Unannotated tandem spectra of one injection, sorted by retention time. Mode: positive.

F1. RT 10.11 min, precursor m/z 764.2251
strong (>30%): 492.2681
medium (5-30%): 184.0721 216.9194 226.9435 365.2312 395.2324 397.2534 493.2703 494.2791 628.2477 629.2342
weak (<5%): 185.0762 560.2498 641.5145

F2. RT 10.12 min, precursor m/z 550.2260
strong (>30%): 492.2680
medium (5-30%): 484.2981 492.1939 493.2748 494.2858
weak (<5%): 495.2833

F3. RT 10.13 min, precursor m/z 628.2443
strong (>30%): 492.2667
medium (5-30%): 216.9233 493.2670 494.2877
weak (<5%): 226.9509 495.2864

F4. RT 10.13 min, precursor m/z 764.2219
strong (>30%): 492.2661 493.2739
medium (5-30%): 184.0723 216.9260 226.9501 395.2417 397.2474 494.2794 495.2955 560.2561 628.2412 629.2272 630.2599
weak (<5%): 185.0762 365.2255 393.2492

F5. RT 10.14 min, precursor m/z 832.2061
strong (>30%): 492.2658 628.2391
medium (5-30%): 158.9607 200.9476 218.9151 226.9501 493.2616 494.2843 560.2451 629.2210 630.2502 696.2355 829.6422 830.6283
weak (<5%): 146.9792 216.9177 424.9725 629.5359 649.5223 829.5450

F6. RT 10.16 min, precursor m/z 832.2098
strong (>30%): 492.2671 628.2487
medium (5-30%): 146.9828 184.0794 216.9248 226.9481 352.8954 492.1726 493.2710 494.2804 508.2736 560.2598 629.2098 629.2525 630.2407 630.2805 693.5400 696.2593 829.5721 829.6725 830.5640 830.6365
weak (<5%): 158.9579 225.1124 233.1462 270.9793 282.2828 301.1390 491.9850 608.2350 630.1349 771.5899 828.6077

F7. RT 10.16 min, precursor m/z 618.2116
strong (>30%): 492.2643 493.2638
medium (5-30%): 135.0004 158.9732 167.9995 198.8694 211.0317 216.9156 226.9513 270.9806 290.9165 351.9612 393.9444 393.9739 413.9608 477.9811 484.2776 484.3052 494.2835 540.0060 558.0188 615.4631 615.5287 615.5714 616.5031
weak (<5%): 176.0641 187.0063 195.1062 218.0805 289.9455 337.2947 495.2955 574.9801

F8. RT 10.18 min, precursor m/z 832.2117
strong (>30%): 492.2695 493.2736 628.2267
medium (5-30%): 146.9788 158.9635 184.0706 207.0083 216.9247 218.9198 226.9465 270.9672 294.9388 301.1411 352.8894 463.2605 463.2947 492.1187 494.2729 561.2796 629.2175 629.2620 630.2500 829.5729 829.6695 830.6155
weak (<5%): 423.0730 560.2684

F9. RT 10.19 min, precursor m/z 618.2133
strong (>30%): 492.2703
medium (5-30%): 492.1391 493.2810 539.9915 615.5629
weak (<5%): 213.0090 413.9816 415.9671 416.9473 494.2950 615.5001

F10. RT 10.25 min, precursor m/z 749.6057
strong (>30%): 270.9763 381.2574 492.2711 749.6041
medium (5-30%): 134.9967 158.9644 184.0685 216.9163 226.9498 262.0943 277.9998 295.8649 296.0357 304.9479 379.2345 380.2606 382.2116 382.2677 383.2036 383.2511 383.2913 474.9507 475.9587 492.2074 493.2158 493.2759 494.2062 508.2348 542.2159 543.2659 615.5180 684.5895 685.5925 747.5717

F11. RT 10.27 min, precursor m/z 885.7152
strong (>30%): 885.7221
medium (5-30%): 135.0001 200.9536 208.8818 216.9196 218.9230 226.9531 270.9751 313.2718 335.2138 336.2273 352.8951 420.8690 492.2723 493.2631 550.2172 551.5203 628.2494 629.4853 750.5714 881.6076 883.5294 883.7120
weak (<5%): 158.9593 241.0680 276.9496 290.2142 337.2377 460.0977 515.3256 618.2383 625.3032 882.6583

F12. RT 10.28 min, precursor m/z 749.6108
strong (>30%): 381.2602 492.2682 749.6069
medium (5-30%): 111.1194 135.0005 184.0644 216.9241 226.9493 241.0567 270.9746 379.2469 381.1441 381.1798 382.2664 383.1918 383.2338 492.2128 493.2643 494.2412 542.2430 618.2166 684.6116 746.5943
weak (<5%): 218.9115 317.1955 369.3272 382.1715 416.0702 428.0262 747.5791

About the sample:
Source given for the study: animalia
Acquired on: maXis
Preparation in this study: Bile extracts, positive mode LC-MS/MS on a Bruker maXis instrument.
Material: bile
Method: positive mode LC-MS/MS, maXis
Dataset: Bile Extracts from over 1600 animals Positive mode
